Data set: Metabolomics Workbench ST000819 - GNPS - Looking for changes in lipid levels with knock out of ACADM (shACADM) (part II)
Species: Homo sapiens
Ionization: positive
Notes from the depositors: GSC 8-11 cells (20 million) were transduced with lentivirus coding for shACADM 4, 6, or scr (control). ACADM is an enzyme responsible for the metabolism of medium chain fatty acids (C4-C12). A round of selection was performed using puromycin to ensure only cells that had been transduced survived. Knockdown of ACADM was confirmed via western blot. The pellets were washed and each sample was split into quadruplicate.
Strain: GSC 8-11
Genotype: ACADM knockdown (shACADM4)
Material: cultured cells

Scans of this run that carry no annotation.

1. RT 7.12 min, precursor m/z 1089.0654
above 50% of base peak: 1089.0563	537.5359
15-50%: 534.5189
below 15%: 788.6216	552.5325	537.3871

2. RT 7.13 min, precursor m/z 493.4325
above 50% of base peak: 476.4094
15-50%: 493.4368	209.1072	208.1054
below 15%: 210.1077	207.1018	166.0943

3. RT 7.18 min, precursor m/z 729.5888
above 50% of base peak: 588.5423	391.2792	390.2765	340.2925	339.2888
15-50%: 366.3087	365.3037	364.2613
below 15%: 711.5460	463.3013	462.3004	393.2939	392.2927	365.2646	338.2752	337.2740	314.2760	313.2720

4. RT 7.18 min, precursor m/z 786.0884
above 50% of base peak: 184.0734
below 15%: 767.6290

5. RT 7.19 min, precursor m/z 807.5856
above 50% of base peak: 720.5551	579.5345
below 15%: 748.5602	666.5843	624.5643	506.3664	504.3496	417.3268

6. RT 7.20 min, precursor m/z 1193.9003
above 50% of base peak: 1193.9019	810.5898	788.6175	721.5575	720.5555
15-50%: 811.5988	789.6131	580.5338	579.5295
below 15%: 1176.7911	814.6475	790.6231	789.6414	751.5175	259.1690	184.0689

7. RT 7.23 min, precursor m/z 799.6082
above 50% of base peak: 658.5748	184.0733
15-50%: 788.6171	656.5688
below 15%: 657.5728	185.0763

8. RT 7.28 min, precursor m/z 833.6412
above 50% of base peak: 833.6506	605.5480
15-50%: 816.6095	746.5668	617.5859
below 15%: 775.6095	774.5782	650.5818	648.5969	576.3642	548.3345	494.2891	352.3200	102.0564

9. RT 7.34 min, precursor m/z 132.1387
above 50% of base peak: 132.1398	86.0980
below 15%: 115.1353	114.1289	100.1143	90.0929	58.0686

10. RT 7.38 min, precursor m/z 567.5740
above 50% of base peak: 549.5421
15-50%: 531.5322	265.2717	264.2687
below 15%: 519.5316	283.2826	282.2787	253.2720	252.2680

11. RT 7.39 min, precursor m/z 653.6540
above 50% of base peak: 653.6530
15-50%: 548.5400	88.1134
below 15%: 566.5510	530.5237	264.2696

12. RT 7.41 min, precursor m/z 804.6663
above 50% of base peak: 746.6014	413.3039
15-50%: 663.5677	392.2906
below 15%: 786.5802	536.3132	446.3383	359.2577	184.0719

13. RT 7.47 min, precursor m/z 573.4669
above 50% of base peak: 573.4706
15-50%: 538.4890	59.0646
below 15%: 556.4374	328.2913	314.2803	313.2779	300.2580	299.2547	285.2445

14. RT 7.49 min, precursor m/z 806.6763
above 50% of base peak: 748.6193	665.5850	417.3373
15-50%: 390.2767	143.1546
below 15%: 788.5960	663.4516	391.3183	184.0731	144.1573

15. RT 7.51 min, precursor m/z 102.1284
above 50% of base peak: 102.1292	60.0483
15-50%: 60.0844
below 15%: 74.0995	58.0687

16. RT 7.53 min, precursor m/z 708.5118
above 50% of base peak: 708.5109	663.4526
15-50%: 607.3901	551.3275
below 15%: 567.5568	495.2643	439.2014

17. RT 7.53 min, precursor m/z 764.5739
above 50% of base peak: 764.5692
15-50%: 663.4529	102.1291
below 15%: 607.3890	579.5316	551.3287	495.2640	101.1076

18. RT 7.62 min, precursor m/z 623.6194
above 50% of base peak: 623.6190
15-50%: 59.0641
below 15%: 621.6232	565.5670	310.3107	282.2800

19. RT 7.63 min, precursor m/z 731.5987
above 50% of base peak: 590.5585	393.2964	392.2926	340.2937	339.2901
15-50%: 368.3238
below 15%: 713.5673	589.5565	463.3006	462.2982	367.3222	365.2641	364.2621	308.3017	307.2997

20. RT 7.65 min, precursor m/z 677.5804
above 50% of base peak: 677.5839
15-50%: 59.0640
below 15%: 675.3986	579.5369	565.5678	536.5296	407.2361	314.2826

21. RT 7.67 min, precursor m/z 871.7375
above 50% of base peak: 813.6820
15-50%: 871.7280
below 15%: 184.0729

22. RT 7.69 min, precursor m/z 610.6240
above 50% of base peak: 565.5662
15-50%: 610.6213	575.5034
below 15%: 593.5130	339.2913	327.3376	313.2738	311.2604	310.3119	309.3280	299.3054	282.2796	281.2982

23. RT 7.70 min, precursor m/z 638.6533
above 50% of base peak: 603.5267	565.5675
15-50%: 621.5332	620.6028	365.2940	364.2932	314.2802	59.0641
below 15%: 523.4727	363.2904	315.2770	313.2721	310.3112	299.3092	291.2640	290.2537	282.2772	74.0993

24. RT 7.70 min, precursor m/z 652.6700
above 50% of base peak: 652.6691
below 15%: 650.5670	635.3580	565.5663	537.5316	310.3140	309.3259	282.2795	88.1136	59.0649

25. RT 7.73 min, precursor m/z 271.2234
above 50% of base peak: 271.2235
15-50%: 254.2258	230.0222	229.1173	212.1579
below 15%: 253.2189	217.1974	211.1364	193.1980	175.1516	170.1142	170.0902	149.1312	128.0673	123.0823	100.1100	69.0753	59.0743

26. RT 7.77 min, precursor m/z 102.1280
above 50% of base peak: 102.1293	60.0486
15-50%: 60.0844
below 15%: 74.0992	72.0857	58.0691

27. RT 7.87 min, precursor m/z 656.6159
above 50% of base peak: 656.6075
below 15%: 639.4517	639.4242	638.6323	638.6079	621.5558	621.4241	620.6157	620.5903	591.4169	591.3745	579.3311	337.0786	325.0462	309.0461	281.0222	88.1133	59.0657

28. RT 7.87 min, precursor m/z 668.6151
above 50% of base peak: 385.2729
15-50%: 577.5766
below 15%: 651.5374	595.5914	537.3981	266.2827	264.2664	100.1122	74.0995

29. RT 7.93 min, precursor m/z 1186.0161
above 50% of base peak: 1186.0297	617.5095
15-50%: 591.4914
below 15%: 616.5630

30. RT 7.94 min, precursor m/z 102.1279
above 50% of base peak: 102.1292	60.0483
15-50%: 60.0853	58.0682
below 15%: 84.0832	74.0980

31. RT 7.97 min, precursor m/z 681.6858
above 50% of base peak: 681.6826	664.4547
15-50%: 608.3932
below 15%: 594.5885	576.5771	552.3341	496.2732	495.2629	88.1130	59.0656

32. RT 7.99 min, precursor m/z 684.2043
above 50% of base peak: 684.2014
15-50%: 429.0881
below 15%: 400.9831	355.0698	341.0155	295.1024	281.0513	266.9988	221.0841	207.0332	147.0660

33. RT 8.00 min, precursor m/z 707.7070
above 50% of base peak: 602.5860	88.1138
15-50%: 631.6201	620.5958	262.2562	184.0723	59.0639
below 15%: 648.5941	647.5108	646.6222	630.5989	620.6262	608.5905	592.5402	572.5643	317.2050	265.2791	185.0799

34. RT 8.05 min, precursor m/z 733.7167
above 50% of base peak: 733.7168
15-50%: 628.5999	88.1135
below 15%: 646.6091	610.5933	592.5760	421.3293	420.3260	393.3025	392.2930	370.3362	342.3077	341.3025	314.2776	313.2733	264.2686	262.2535	184.0736

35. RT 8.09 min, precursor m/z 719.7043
above 50% of base peak: 719.6980	604.5413
15-50%: 646.6115	628.5997	604.5113	602.5788	578.5137	184.0698
below 15%: 702.4937	621.4792	620.5983	620.5699	618.5728	602.5969	602.5530	584.5649	126.0943	74.0967

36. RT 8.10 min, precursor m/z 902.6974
above 50% of base peak: 902.6998
15-50%: 844.6777	815.6982
below 15%: 761.6479	184.0732

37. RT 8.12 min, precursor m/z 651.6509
above 50% of base peak: 651.6490
15-50%: 59.0643
below 15%: 649.5669	593.5960	327.3375	310.3111	309.3248

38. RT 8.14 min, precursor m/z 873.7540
above 50% of base peak: 815.6990
15-50%: 873.7506
below 15%: 184.0733

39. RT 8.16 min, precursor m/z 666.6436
above 50% of base peak: 666.6484
15-50%: 648.6279	593.5988
below 15%: 649.5687	631.5533	630.6259	551.5092	327.3371	318.3000	310.3083	309.3248	300.2911	282.2765	264.2690	74.0982	59.0629

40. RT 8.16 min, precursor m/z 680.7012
above 50% of base peak: 680.7006
15-50%: 593.5970	88.1138
below 15%: 663.4515	607.3876	551.3311	495.2711	327.3375	310.3100	309.3266

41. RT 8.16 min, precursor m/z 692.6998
above 50% of base peak: 593.5988
15-50%: 577.5161
below 15%: 327.3358	310.3102	309.3264	59.0644

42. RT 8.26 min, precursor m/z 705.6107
above 50% of base peak: 705.6137
below 15%: 688.6367	620.5477	393.2888	392.3037	392.2832	313.2784	184.0777	59.0633

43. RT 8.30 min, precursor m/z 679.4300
above 50% of base peak: 679.4286	511.2401
15-50%: 623.3694	567.3002
below 15%: 662.5427	644.5704	616.5854	564.5620	564.5053	538.5218	455.1845	455.1664

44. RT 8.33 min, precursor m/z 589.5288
above 50% of base peak: 589.5280
15-50%: 59.0622
below 15%: 572.5502	74.0956

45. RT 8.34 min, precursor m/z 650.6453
above 50% of base peak: 632.6290
15-50%: 650.6406	264.2680
below 15%: 633.5652	615.5613	614.6233	614.5997	563.3920	282.2802	266.2748	265.2686

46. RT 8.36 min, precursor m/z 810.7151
above 50% of base peak: 669.6129	420.3232	391.3188	363.2888
15-50%: 448.3542	419.3508
below 15%: 792.6237	514.3231	486.2962	474.3659	392.2919	337.2729	184.0732

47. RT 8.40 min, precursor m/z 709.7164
above 50% of base peak: 709.7119
15-50%: 604.5999	88.1134
below 15%: 650.6282	632.6168	622.6119	586.5901	264.2682	59.0630

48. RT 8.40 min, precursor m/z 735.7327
above 50% of base peak: 735.7330
15-50%: 630.6173	88.1137
below 15%: 648.6295	612.6017	264.2682

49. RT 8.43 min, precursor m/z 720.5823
above 50% of base peak: 720.5745	605.5479
15-50%: 579.5289
below 15%: 703.4938	404.3164	184.0734

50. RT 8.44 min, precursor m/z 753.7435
above 50% of base peak: 753.7420	671.6114	132.1387
below 15%: 650.6423	632.6259

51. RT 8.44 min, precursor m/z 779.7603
above 50% of base peak: 779.7582	132.1386
below 15%: 744.6312	474.3224

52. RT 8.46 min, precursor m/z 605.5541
above 50% of base peak: 605.5549
15-50%: 265.2729	264.2683
below 15%: 603.6761	587.6070	587.5823	575.5847	341.3621	340.3630	283.2896	282.2757	253.2681	252.2698	237.2423	236.2329

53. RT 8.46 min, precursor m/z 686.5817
above 50% of base peak: 686.5856
15-50%: 669.6024	651.5897	385.3306

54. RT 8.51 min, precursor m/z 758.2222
above 50% of base peak: 758.2203
below 15%: 741.1958	503.1065	429.0878	415.0346	355.0684	341.0171	326.9663	295.1055	281.0506	266.9979	221.0831	207.0317	147.0648

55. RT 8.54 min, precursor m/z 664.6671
above 50% of base peak: 664.6703
15-50%: 646.6354	549.4880
below 15%: 647.7100	647.6644	647.5585	647.5347	647.4619	629.5376	608.3909	606.6208	552.3292	551.3307	496.2711	495.2640	280.2580	132.1386	59.0637

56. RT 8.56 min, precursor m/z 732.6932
above 50% of base peak: 732.6995
below 15%: 697.6243	674.6356	672.6397	670.5981	656.6202	647.6190	647.5939	633.6488	631.6207	591.6093	591.5450	547.3358	184.0733	59.0632

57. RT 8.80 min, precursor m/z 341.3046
above 50% of base peak: 341.3028
below 15%: 299.1908	254.1908	240.1256	233.0389	229.0529	229.0370	228.0959	215.0310	165.0735	152.0634	137.1299	102.1288	102.0864	89.1154	88.1124	59.0618	57.0748

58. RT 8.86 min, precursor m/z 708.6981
above 50% of base peak: 708.6956
15-50%: 59.0639
below 15%: 706.4293	650.6435	632.6330	264.2693

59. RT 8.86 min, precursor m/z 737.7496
above 50% of base peak: 737.7475
15-50%: 650.6421	632.6329	88.1135
below 15%: 614.6202	264.2679

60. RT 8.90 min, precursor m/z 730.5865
above 50% of base peak: 730.5803
15-50%: 672.6234
below 15%: 713.3883	712.5698	695.4626	695.4299	665.4102	648.5757	589.5402	392.2959	339.2881	184.0721

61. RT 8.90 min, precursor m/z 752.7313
above 50% of base peak: 711.3781
15-50%: 633.6316	102.1289
below 15%: 735.6125	734.6890	695.3584	651.6704	651.6398	650.6491	632.6261	389.3095	118.1215	88.1153

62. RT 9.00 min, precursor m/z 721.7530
above 50% of base peak: 721.7481
15-50%: 686.6151	606.5555	397.2757	88.1133
below 15%: 704.6313	676.6603	658.6522	653.6644	635.6622	634.6485	580.5358	450.3945	448.3858	424.3844	313.2720	184.0730	59.0635

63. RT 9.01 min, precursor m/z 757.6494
above 50% of base peak: 757.6481
below 15%: 722.6165	698.4844	675.6561	675.6334	674.6542	672.6138	654.6861	625.5094	616.5724	599.5084	599.4975	484.3622	483.3640	59.0630

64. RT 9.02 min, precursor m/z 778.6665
above 50% of base peak: 778.6573	743.6206
15-50%: 761.6315	473.3277
below 15%: 725.6191	491.3432	489.3292	461.2912	387.2847	221.0472

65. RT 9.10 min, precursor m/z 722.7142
above 50% of base peak: 722.7133
below 15%: 705.6707	705.6179	705.5579	705.5143	704.6878	704.6621	687.6293	663.4497	646.6437	645.5335	607.5622	607.4833	603.5292	451.2052	369.3421	184.0766	59.0632

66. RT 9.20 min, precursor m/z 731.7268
above 50% of base peak: 731.7234
15-50%: 74.0978
below 15%: 714.6460	696.6402	671.6653	392.3163	184.0720

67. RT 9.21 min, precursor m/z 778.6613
above 50% of base peak: 778.6550	743.6193
15-50%: 761.6330	473.3307
below 15%: 725.6039	696.5922	661.6705	491.3401	461.2939	237.0436	221.0471

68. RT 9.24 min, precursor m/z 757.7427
above 50% of base peak: 757.7411
15-50%: 100.1131
below 15%: 740.6660	722.6609	697.5898	389.3057	338.2426	337.2403	83.0870

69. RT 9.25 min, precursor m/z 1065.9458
above 50% of base peak: 640.6281	391.2853
15-50%: 1065.9318	675.6636
below 15%: 978.7839	279.1587	149.0236

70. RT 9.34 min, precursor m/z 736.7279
above 50% of base peak: 736.7282
15-50%: 701.5745
below 15%: 719.5864	718.5996	701.6429	683.5646	660.6647	519.4415	495.4385	491.4093	467.4073	449.2935	431.2819	194.9939	184.0717	179.0007	59.0632

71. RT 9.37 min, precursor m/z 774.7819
above 50% of base peak: 774.7807
below 15%: 757.6722	757.5589	756.7236	739.6614	731.5314	687.6766	659.5897	520.5128	502.5024	449.3983	391.3133	337.2739	313.2765	264.2672	184.0724	88.1132

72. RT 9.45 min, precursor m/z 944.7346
above 50% of base peak: 944.7392
below 15%: 886.7626	884.5751	884.5320	781.6321	759.6539	721.5925	599.4867	551.5407	551.5012	493.3746	483.3712	467.3687	465.3589	439.3434	355.2850	227.1282	184.0714

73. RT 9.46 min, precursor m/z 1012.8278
above 50% of base peak: 954.7863
15-50%: 1012.8354

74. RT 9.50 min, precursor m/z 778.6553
above 50% of base peak: 778.6572	743.6213
15-50%: 473.3303
below 15%: 761.6347	725.6091	491.3413	461.2946	237.0438	221.0477
